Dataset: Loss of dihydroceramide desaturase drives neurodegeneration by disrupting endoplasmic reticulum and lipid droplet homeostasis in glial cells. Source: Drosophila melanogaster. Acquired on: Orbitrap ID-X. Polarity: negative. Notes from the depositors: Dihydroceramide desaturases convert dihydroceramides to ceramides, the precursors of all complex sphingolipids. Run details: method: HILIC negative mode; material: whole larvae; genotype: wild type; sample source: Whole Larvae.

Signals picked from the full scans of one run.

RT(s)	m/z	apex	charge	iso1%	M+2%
46	609.384	2.6e4	-	-	-
46	583.368	2.6e4	-	-	-
46	741.472	2.4e4	-	-	-
46	202.105	2.0e4	-	-	-
46	135.045	1.9e4	-	-	-
46	137.036	1.9e4	-	-	-
46	87.045	1.6e4	-	-	-
46	255.088	1.6e4	-	-	-
46	455.250	1.5e4	-	-	-
46	136.040	1.3e4	-	-	-
47	248.080	1.6e5	2	25	-
47	297.153	1.4e5	1	18	-
47	309.174	1.4e5	1	14	-
47	251.133	1.4e5	-	-	-
47	337.205	1.2e5	1	16	-
47	351.221	1.1e5	-	-	-
47	860.536	8.9e4	-	-	-
47	323.190	7.9e4	-	-	-
47	321.210	7.1e4	-	-	-
47	321.220	6.4e4	1	22	-
47	295.158	5.5e4	-	-	-
47	395.247	4.6e4	-	-	-
47	241.072	4.6e4	-	-	-
47	367.216	3.2e4	-	-	-
47	397.227	3.2e4	-	-	-
47	421.226	2.4e4	-	-	-
47	87.009	2.1e4	-	-	-
47	82.030	2.0e4	-	-	-
47	439.273	1.7e4	-	-	-
47	110.025	1.5e4	-	-	-
47	74.991	1.4e4	-	-	-
47	327.290	6.6e4	-	-	-
47	773.533	6.6e4	1	43	-
47	353.200	6.5e4	-	-	-
47	89.024	5.0e4	-	-	-
47	374.270	2.3e4	-	-	-
47	239.068	2.3e4	-	-	-
47	88.004	2.2e4	-	-	-
47	390.264	2.0e4	-	-	-
47	242.176	1.3e4	-	-	-
48	96.977	3.5e4	-	-	-
48	298.239	2.8e4	-	-	-
48	280.952	2.3e4	-	-	-
48	330.210	2.9e4	-	-	-
49	771.522	1.1e5	-	-	-
49	185.119	4.1e4	-	-	-
49	130.087	6.7e4	-	-	-
49	112.986	4.9e4	-	-	-
50	221.155	1.8e5	-	-	-
50	195.139	1.6e5	-	-	-
50	782.500	6.3e4	-	-	-
50	186.114	3.0e4	-	-	-
50	759.501	1.5e5	-	-	-
50	311.296	1.5e5	-	-	-
50	337.311	1.4e5	-	-	-
50	779.469	1.4e5	-	-	-
50	205.650	7.1e4	-	-	-
50	237.186	6.1e4	-	-	-
50	297.280	5.3e4	-	-	-
50	779.474	1.7e5	1	67	-
50	829.490	1.4e5	1	37	-
50	297.243	1.4e5	-	-	-
50	862.555	5.7e4	-	-	-
51	202.092	1.7e5	-	-	-
51	384.275	1.6e5	1	30	-
51	202.097	1.5e5	-	-	-
51	202.102	1.4e5	-	-	-
51	187.134	1.4e5	-	-	-
51	202.095	1.4e5	-	-	-
51	370.259	1.3e5	-	-	-
51	269.213	1.3e5	-	-	-
51	271.228	1.1e5	-	-	-
51	201.997	1.1e5	-	-	-
51	295.215	4.6e4	-	-	-
52	267.233	1.8e5	-	-	-
52	184.626	1.8e5	-	-	-
52	201.992	1.3e5	-	-	-
52	172.142	1.2e5	-	-	-
52	164.104	1.1e5	-	-	-
52	299.259	1.0e5	-	-	-
52	290.117	9.0e4	-	-	-
52	725.499	6.9e4	-	-	-
52	201.071	1.4e5	-	-	-
52	334.213	9.7e4	-	-	-
52	695.450	9.4e4	-	-	-
52	209.095	8.6e4	-	-	-
52	294.207	7.4e4	-	-	-
52	169.123	6.8e4	-	-	-
52	202.100	1.7e5	-	-	-
52	202.047	1.7e5	-	-	-
52	861.547	1.3e5	-	-	-
52	202.060	1.2e5	-	-	-
52	339.326	1.0e5	-	-	-
52	183.139	9.0e4	-	-	-
52	102.056	8.6e4	-	-	-
52	205.143	7.6e4	-	-	-
52	88.557	7.3e4	-	-	-
52	136.943	7.0e4	-	-	-
52	323.189	6.7e4	-	-	-
52	697.463	6.5e4	-	-	-
52	270.208	6.2e4	-	-	-
52	224.174	5.2e4	-	-	-
53	669.434	1.0e5	-	-	-
53	784.518	8.2e4	-	-	-
53	448.744	5.2e4	-	-	-
53	141.092	5.1e4	-	-	-
53	241.181	2.0e5	-	-	-
53	202.088	1.8e5	-	-	-
53	312.182	1.6e5	-	-	-
53	834.525	1.6e5	1	55	-
53	202.091	1.3e5	-	-	-
53	309.231	8.6e4	-	-	-
53	243.197	8.2e4	-	-	-
53	858.524	6.9e4	-	-	-
53	268.119	6.7e4	-	-	-
53	227.129	5.9e4	-	-	-
53	229.181	5.3e4	-	-	-
54	352.212	2.0e5	-	-	-
54	156.067	1.7e5	-	-	-
54	186.041	1.3e5	-	-	-
54	97.041	4.9e4	-	-	-
54	282.135	4.5e4	-	-	-
54	354.241	1.3e5	-	-	-
54	181.160	1.0e5	-	-	-
54	112.986	9.2e4	-	-	-
54	116.072	2.9e4	-	-	-
55	182.046	1.3e5	-	-	-
55	259.192	6.2e4	-	-	-
55	330.134	1.4e5	2	43	-
55	832.511	7.2e4	-	-	-
55	215.165	6.1e4	-	-	-
55	277.156	2.3e4	-	-	-
55	317.126	1.5e5	2	29	-
55	786.531	1.1e5	-	-	-
55	185.118	6.8e4	-	-	-
55	144.111	5.7e4	-	-	-
55	229.145	4.8e4	-	-	-
55	310.166	4.6e4	-	-	-
55	520.269	4.6e4	-	-	-
55	186.114	4.6e4	-	-	-
55	257.176	4.0e4	-	-	-
55	175.094	2.7e4	-	-	-
56	571.290	1.9e5	1	34	-
56	242.176	1.8e5	-	-	-
56	129.092	1.7e5	-	-	-
56	171.103	1.5e5	-	-	-
56	494.253	5.1e4	-	-	-
56	113.036	3.8e4	-	-	-
56	201.150	3.7e4	-	-	-
56	243.172	3.2e4	-	-	-
56	213.113	2.8e4	-	-	-
56	227.197	1.1e5	-	-	-
56	171.012	6.7e4	-	-	-
56	96.977	4.5e4	-	-	-
56	189.113	2.6e4	-	-	-
56	164.080	2.0e4	-	-	-
57	197.107	6.9e4	-	-	-
57	157.052	3.9e4	-	-	-
57	128.084	2.5e4	-	-	-
57	131.071	1.1e5	-	-	-
57	173.082	6.5e4	-	-	-
57	174.060	1.6e4	-	-	-
58	596.294	9.2e4	-	-	-
58	743.540	4.3e4	-	-	-
58	229.156	4.3e4	-	-	-
58	543.259	3.9e4	-	-	-
58	285.126	3.3e4	-	-	-
58	541.243	2.6e4	-	-	-
58	202.108	1.3e5	-	-	-
58	243.135	2.6e4	-	-	-
58	127.076	1.9e4	-	-	-
59	742.542	9.0e4	1	57	17
59	155.002	7.4e4	-	-	-
59	130.087	7.2e4	-	-	-
59	135.045	5.9e4	-	-	-
59	159.030	4.5e4	-	-	-
59	173.082	4.3e4	-	-	-
59	183.103	3.8e4	-	-	-
59	357.214	1.4e4	-	-	-
59	172.958	1.4e4	-	-	-
59	106.041	1.3e4	-	-	-
59	716.523	1.5e5	1	44	13
59	742.539	1.2e5	1	43	13
59	157.087	1.1e5	-	-	-
59	99.020	9.3e4	-	-	-
59	738.511	8.1e4	1	43	-
59	738.508	6.6e4	1	53	-
59	172.098	5.6e4	-	-	-
59	141.021	3.7e4	-	-	-
59	370.223	2.9e4	-	-	-
59	230.140	2.9e4	-	-	-
59	174.086	2.7e4	-	-	-
59	658.446	2.7e4	-	-	-
59	206.082	2.5e4	-	-	-
59	130.931	2.4e4	-	-	-
59	236.093	2.3e4	-	-	-
59	169.098	2.2e4	-	-	-
59	125.036	2.2e4	-	-	-
59	154.947	1.7e4	-	-	-
59	79.391	1.4e4	-	-	-
